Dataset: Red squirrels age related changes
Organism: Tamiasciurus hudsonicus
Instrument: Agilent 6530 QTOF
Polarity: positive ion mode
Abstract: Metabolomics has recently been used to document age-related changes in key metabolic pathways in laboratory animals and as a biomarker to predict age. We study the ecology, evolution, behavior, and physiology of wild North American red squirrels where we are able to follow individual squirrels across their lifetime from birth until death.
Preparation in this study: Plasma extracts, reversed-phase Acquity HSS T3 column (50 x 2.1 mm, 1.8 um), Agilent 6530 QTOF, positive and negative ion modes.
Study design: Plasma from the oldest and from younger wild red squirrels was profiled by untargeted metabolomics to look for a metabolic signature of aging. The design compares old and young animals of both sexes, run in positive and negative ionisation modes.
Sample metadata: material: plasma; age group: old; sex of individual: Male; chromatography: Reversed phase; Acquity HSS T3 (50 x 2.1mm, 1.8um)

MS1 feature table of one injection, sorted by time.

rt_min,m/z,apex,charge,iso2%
23.82,469.339,5.1e3,1,-
23.82,726.515,4.2e3,-,-
23.82,705.542,3.6e3,-,-
23.83,677.559,7.0e3,1,-
23.83,113.976,4.1e3,-,-
23.83,155.003,3.8e3,-,-
23.83,657.504,3.6e3,1,-
23.83,699.549,3.6e3,1,-
23.83,929.753,3.5e3,1,-
23.83,911.761,3.0e3,-,-
23.84,851.682,3.1e3,-,-
23.85,396.747,7.3e3,2,-
23.85,185.988,3.5e3,-,-
23.85,589.251,3.2e3,1,-
23.86,393.758,4.2e3,-,-
23.86,834.491,3.4e3,-,-
23.86,773.524,3.2e3,-,-
23.87,364.258,1.9e4,2,-
23.87,741.550,8.8e3,-,-
23.87,126.987,3.9e3,-,-
23.87,769.508,3.7e3,-,-
23.87,373.245,3.2e3,2,-
23.87,692.562,4.7e3,-,-
23.87,900.734,3.0e3,-,-
23.88,719.571,1.8e4,1,-
23.88,481.370,4.7e3,-,-
23.89,453.337,1.4e4,1,8
23.89,828.560,1.3e4,1,-
23.89,263.682,4.5e3,-,-
23.89,485.356,4.0e3,-,-
23.89,243.168,3.3e3,-,-
23.89,766.539,2.9e3,1,-
23.90,915.737,1.7e4,-,-
23.90,189.638,1.5e4,2,-
23.90,727.569,1.0e4,1,-
23.90,169.124,4.6e3,-,-
23.90,299.295,4.3e3,-,-
23.90,318.267,4.1e3,-,-
23.90,801.577,4.0e3,-,-
23.90,392.312,3.8e3,-,-
23.91,620.491,1.5e4,1,24
23.91,425.340,1.0e4,1,-
23.91,442.325,8.3e3,2,-
23.91,323.676,4.7e3,2,-
23.91,516.367,4.5e3,-,-
23.91,790.061,3.7e3,2,-
23.91,586.362,3.5e3,-,-
23.91,525.359,3.3e3,-,-
23.92,839.570,1.2e4,2,-
23.92,848.560,9.2e3,2,-
23.92,578.451,8.2e3,-,-
23.92,322.679,8.0e3,2,-
23.92,575.360,6.0e3,2,-
23.92,631.351,4.9e3,1,-
23.92,434.143,4.9e3,-,-
23.92,726.543,4.6e3,-,-
23.92,637.374,3.1e3,-,-
23.92,688.331,2.9e3,-,-
23.92,293.179,1.8e4,2,-
23.92,831.575,1.1e4,2,-
23.92,566.874,8.8e3,-,-
23.92,649.331,7.1e3,1,47
23.92,313.691,4.8e3,2,-
23.92,665.526,3.0e3,-,-
23.93,604.498,1.8e4,1,22
23.93,419.353,1.4e4,1,-
23.93,558.379,7.8e3,2,-
23.93,825.075,4.4e3,1,-
23.93,567.869,3.3e3,-,-
23.93,923.642,3.2e3,2,-
23.93,590.475,2.9e3,-,-
23.94,576.467,1.7e4,1,-
23.94,823.574,7.3e3,2,-
23.94,815.579,4.7e3,2,-
23.94,672.337,3.6e3,1,-
23.94,915.143,3.2e3,-,-
23.94,562.450,3.1e3,-,-
23.94,916.144,3.0e3,-,-
23.95,983.734,1.0e4,1,30
23.95,550.390,7.1e3,-,-
23.95,633.337,6.4e3,1,58
23.95,314.682,5.6e3,-,-
23.95,615.364,5.2e3,-,-
23.95,626.331,3.6e3,-,-
23.95,550.881,3.3e3,-,-
23.96,315.680,3.1e3,-,-
23.97,384.747,1.0e4,2,-
23.97,674.950,4.5e3,2,-
23.97,700.572,3.3e3,-,-
23.97,764.522,7.7e3,1,-
23.97,715.569,6.5e3,1,-
23.97,722.556,5.0e3,-,-
23.97,421.752,3.7e3,2,-
23.97,714.540,3.1e3,-,-
23.97,683.942,3.0e3,2,-
23.98,613.248,4.8e3,1,-
23.98,722.549,4.5e3,-,-
23.98,421.755,4.3e3,2,-
23.98,500.317,4.2e3,1,-
23.98,774.529,3.2e3,-,-
23.98,778.018,3.0e3,-,-
23.99,419.740,4.4e3,2,-
23.99,502.331,3.3e3,1,-
23.99,737.555,2.8e3,-,-
24.00,799.527,9.4e3,2,-
24.00,418.741,8.5e3,2,-
24.00,738.519,4.8e3,1,-
24.00,864.506,4.7e3,1,25
24.00,615.263,4.6e3,1,-
24.01,800.537,5.8e3,-,-
24.01,870.523,5.8e3,1,-
24.01,882.482,4.2e3,1,83
24.01,809.013,4.0e3,2,-
24.01,921.477,3.7e3,1,37
24.01,417.741,3.0e3,2,-
24.01,872.486,2.9e3,-,-
24.02,860.496,6.4e3,1,51
24.02,176.953,3.3e3,-,-
24.02,834.555,2.9e3,-,-
24.03,790.535,9.6e3,2,-
24.03,718.541,4.5e3,-,-
24.03,361.167,3.0e3,-,-
24.04,476.314,1.5e4,1,10
24.04,854.571,1.1e4,-,-
24.04,589.249,9.2e3,1,17
24.04,787.529,8.4e3,2,-
24.04,810.563,5.9e3,-,-
24.04,876.552,5.5e3,1,-
24.04,796.518,4.9e3,2,-
24.04,846.527,4.0e3,-,-
24.04,858.495,3.5e3,-,-
24.05,775.530,8.4e3,2,-
24.05,337.168,6.6e3,1,54
24.05,406.742,4.8e3,2,-
24.05,840.515,3.5e3,1,-
24.05,405.742,3.5e3,-,-
24.05,785.015,3.3e3,2,-
24.05,691.575,3.3e3,-,-
24.06,761.541,3.5e3,-,-
24.06,764.548,3.0e3,-,-
24.07,749.036,1.2e4,2,-
24.07,752.042,5.1e3,2,-
24.07,759.027,4.3e3,-,-
24.07,793.548,4.6e3,-,-
24.07,759.021,3.5e3,-,-
24.08,732.035,8.6e3,2,-
24.09,728.554,6.0e3,-,-
24.10,728.030,3.1e3,1,57
24.10,731.034,2.9e3,-,-
24.11,400.765,1.5e4,2,-
24.11,397.264,3.9e3,-,-
24.11,379.253,3.7e3,2,-
24.12,380.251,1.3e4,2,-
24.12,798.504,8.6e3,1,-
24.12,401.763,8.3e3,2,-
24.12,381.251,6.3e3,2,-
24.12,852.550,1.9e4,1,-
24.12,409.754,6.1e3,-,-
24.12,399.764,3.6e3,2,-
24.12,761.034,3.6e3,1,35
24.12,434.764,3.3e3,2,-
24.13,434.760,3.9e3,2,-
24.14,403.754,4.1e3,2,-
24.14,762.542,3.8e3,-,-
24.14,116.986,3.6e3,-,-
24.14,901.728,3.5e3,1,43
24.15,790.536,1.9e4,1,-
24.15,740.556,8.4e3,1,-
24.15,774.042,6.7e3,2,-
24.15,431.749,5.9e3,2,-
24.15,784.026,3.0e3,-,-
24.15,777.045,2.9e3,1,-
24.16,825.547,7.6e3,2,-
24.16,361.168,4.1e3,1,50
24.16,834.528,3.9e3,2,-
24.17,502.331,8.7e3,1,-
24.17,800.533,6.3e3,2,-
24.17,804.035,4.0e3,-,-
24.17,816.541,3.7e3,1,-
24.17,810.028,3.0e3,-,-
24.17,764.529,8.2e3,1,-
24.17,813.542,5.1e3,2,-
24.17,337.167,4.4e3,1,-
24.17,391.754,4.3e3,2,-
24.17,822.530,3.4e3,-,-
24.17,794.548,3.4e3,-,-
24.22,785.022,2.8e3,-,-
24.23,740.531,1.4e4,1,16
24.24,788.536,1.2e4,2,-
24.24,406.741,7.2e3,2,-
24.24,797.523,6.4e3,2,-
24.24,775.533,5.6e3,2,-
24.24,811.029,4.0e3,2,-
24.24,285.132,3.4e3,2,-
24.25,419.749,1.0e4,1,-
24.25,791.546,6.2e3,2,-
24.25,384.272,3.7e3,2,-
24.25,407.741,3.7e3,2,-
24.25,418.749,2.9e3,-,-
24.26,751.572,1.1e4,1,-
24.26,615.263,5.5e3,1,-
24.26,367.336,5.4e3,1,-
24.26,762.526,4.3e3,-,-
24.27,824.575,1.2e4,1,-
24.27,141.959,7.6e3,-,-
24.27,591.264,2.9e3,-,-
24.27,84.960,1.7e4,-,-
24.27,140.995,8.0e3,-,-
24.27,716.558,6.2e3,-,-
24.27,127.957,5.6e3,-,-
24.27,846.550,4.7e3,1,41
24.27,159.982,3.5e3,-,-
24.27,182.970,3.3e3,-,-
24.27,116.986,3.3e3,-,-
24.27,369.352,2.9e3,-,-
24.28,794.567,1.9e4,1,21
24.28,385.753,1.4e4,2,-
24.28,856.581,1.0e4,1,22
24.28,816.545,1.0e4,1,-
24.28,99.969,9.5e3,-,-
24.28,780.041,4.7e3,-,-
24.28,173.961,4.5e3,-,-
24.28,878.567,4.3e3,1,31
24.28,101.965,3.8e3,-,-
24.28,777.545,3.6e3,-,-
24.29,385.756,1.5e4,2,-
24.29,816.550,8.0e3,1,-
24.29,776.538,6.8e3,2,-
24.29,469.366,6.3e3,1,-
24.29,429.373,4.9e3,1,-
24.29,786.023,3.2e3,1,-
24.29,738.542,3.0e3,-,-
24.29,142.990,2.9e3,-,-
24.30,420.250,4.9e3,-,-
24.31,792.552,1.6e4,1,-
24.31,372.273,7.1e3,2,-
24.31,767.575,4.5e3,-,-
24.31,763.050,3.3e3,-,-
24.31,404.762,3.1e3,2,-
24.32,817.047,4.8e3,-,-
24.32,504.346,3.1e3,-,-
24.32,822.531,4.4e3,2,-
24.33,813.542,9.3e3,2,-
24.34,766.570,9.2e3,-,-
24.34,835.029,3.5e3,-,-
24.34,720.558,3.1e3,1,-
24.34,838.547,2.9e3,2,-
24.35,855.569,1.3e4,-,-
24.35,478.331,9.4e3,1,-
24.35,825.543,6.8e3,2,-
24.35,835.567,5.2e3,-,-
24.35,435.769,4.8e3,2,-
24.35,431.749,4.0e3,-,-
24.36,764.529,1.1e4,1,-
24.36,739.572,9.1e3,-,-
24.36,591.262,4.5e3,1,14
24.36,378.273,3.4e3,2,-
24.36,432.256,3.3e3,-,-
24.36,836.035,3.2e3,1,-
24.37,814.551,6.6e3,2,-
24.37,823.533,5.1e3,2,-
24.37,742.568,3.9e3,1,-
24.38,801.540,9.1e3,2,-
24.38,361.168,3.8e3,1,-
24.38,790.558,3.2e3,-,-
24.39,811.022,4.3e3,1,-
24.50,777.540,1.1e4,2,-
24.50,833.587,9.0e3,-,-
24.50,716.523,8.9e3,1,-
24.50,787.030,4.5e3,2,-
24.51,398.761,1.9e4,2,-
24.51,478.330,7.5e3,1,-
24.51,407.747,3.9e3,2,-
24.51,591.263,3.7e3,1,-
24.52,804.552,1.2e4,-,-
24.52,168.982,5.0e3,-,-
24.52,802.548,8.5e3,2,-
24.52,143.958,7.0e3,-,-
24.52,184.985,6.1e3,1,44
24.52,812.557,5.5e3,-,-
24.52,812.031,4.8e3,1,-
24.52,84.960,4.1e3,-,-
24.52,814.565,3.4e3,-,-
24.53,423.769,1.4e4,2,-
24.53,125.985,1.0e4,1,-
24.53,424.270,7.2e3,2,-
24.53,820.584,5.7e3,-,-
24.53,827.559,4.9e3,2,-
24.53,361.166,3.3e3,1,-
24.55,766.546,1.2e4,1,-
24.55,815.560,5.1e3,2,-
24.56,768.580,9.8e3,-,-
24.62,504.345,7.7e3,1,-
24.62,337.167,4.5e3,1,50
24.62,791.572,4.0e3,-,-
24.62,805.061,3.2e3,2,-
24.62,814.040,3.0e3,2,-
24.63,803.557,1.1e4,2,-
24.63,812.547,6.7e3,2,-
24.63,431.388,5.4e3,1,-
24.63,764.527,5.2e3,1,-
24.63,617.282,4.0e3,1,21
24.63,420.756,3.9e3,2,-
24.63,430.379,2.9e3,-,-
24.64,125.986,1.7e4,-,-
24.64,143.959,1.0e4,-,-
24.64,184.985,8.0e3,-,-
24.64,84.960,7.6e3,-,-
24.64,168.982,6.6e3,-,-
24.64,748.534,5.1e3,1,-
24.64,385.281,4.5e3,2,-
24.64,777.065,4.3e3,2,-
24.64,617.276,3.7e3,1,22
24.64,140.995,3.1e3,-,-
24.64,145.954,3.1e3,-,-
24.64,99.969,3.1e3,-,-
24.64,186.982,2.8e3,1,-
24.65,820.584,1.5e4,1,-
24.67,858.598,6.6e3,1,26
24.67,826.575,3.0e3,-,-
24.68,718.575,8.8e3,1,-
24.68,780.564,7.5e3,-,-
24.69,788.572,1.2e4,-,-
24.70,789.566,5.4e3,-,-
24.72,591.264,5.1e3,1,18
24.73,724.529,1.5e4,1,26
24.73,816.583,8.8e3,1,-
24.74,856.582,1.1e4,1,-
24.74,754.557,3.8e3,1,-
24.74,778.549,2.9e3,2,-
24.75,417.770,4.0e3,2,-
24.75,814.578,3.4e3,-,-
24.76,386.762,4.6e3,2,-
24.76,140.995,3.4e3,-,-
24.77,143.959,1.1e4,-,-
24.77,184.985,9.5e3,1,41
24.77,145.955,4.9e3,-,-
24.77,99.969,4.4e3,-,-
24.77,141.960,4.0e3,-,-
24.77,764.555,3.8e3,1,-
24.77,337.166,3.4e3,-,-
24.77,605.281,3.1e3,1,15
24.77,405.770,1.1e4,2,-
24.77,424.777,9.1e3,2,-
24.77,84.960,8.7e3,-,-
24.77,168.982,8.3e3,1,-
24.77,791.561,4.5e3,-,-
24.77,492.346,3.6e3,1,-
24.77,800.563,3.0e3,-,-
24.78,700.528,4.7e3,1,-
24.79,798.057,4.4e3,-,-
24.79,730.541,3.2e3,-,-
24.80,433.766,2.9e3,2,-
24.81,813.046,2.9e3,1,-
24.82,420.757,6.1e3,-,-
24.82,817.063,3.5e3,1,-
24.82,421.758,3.4e3,2,-
24.82,411.769,1.8e4,-,-
24.82,804.572,7.8e3,1,-
24.82,506.361,3.1e3,1,-
24.82,619.295,3.1e3,1,19
24.83,790.573,1.8e4,1,-
24.83,412.768,4.6e3,2,-
24.83,796.058,3.1e3,-,-
24.84,742.547,9.6e3,1,-
24.84,805.059,3.3e3,-,-
24.85,758.613,1.7e4,-,-
24.85,792.055,5.5e3,1,-
24.86,750.545,1.0e4,1,-
24.86,819.610,4.6e3,-,-
24.92,779.560,1.6e4,2,-
24.92,788.547,7.6e3,2,-
24.93,478.330,1.3e4,1,6
24.93,718.541,6.5e3,1,16
24.93,702.545,4.5e3,1,-
24.93,771.576,4.0e3,2,-
24.93,781.057,3.8e3,-,-
24.93,421.269,3.5e3,-,-
24.93,407.757,3.5e3,2,-
24.94,726.544,6.9e3,1,-
24.94,339.184,6.1e3,1,-
24.94,591.263,5.3e3,1,14
24.95,758.581,8.5e3,1,-
24.95,804.568,5.6e3,2,-
24.95,99.969,5.4e3,-,-
24.95,802.570,4.7e3,1,-
24.95,790.562,4.0e3,-,-
24.96,143.959,1.7e4,-,-
24.96,733.621,1.3e4,-,-
24.96,734.616,6.7e3,1,-
24.96,140.995,4.6e3,-,-
24.96,813.593,4.3e3,-,-
24.97,84.960,1.2e4,-,-
24.97,145.954,6.7e3,1,17
24.97,817.064,5.8e3,-,-
24.97,738.544,5.6e3,1,-
24.97,797.065,3.9e3,-,-
24.97,416.780,9.0e3,2,-
24.97,844.567,3.6e3,-,-
24.98,436.778,1.6e4,2,-
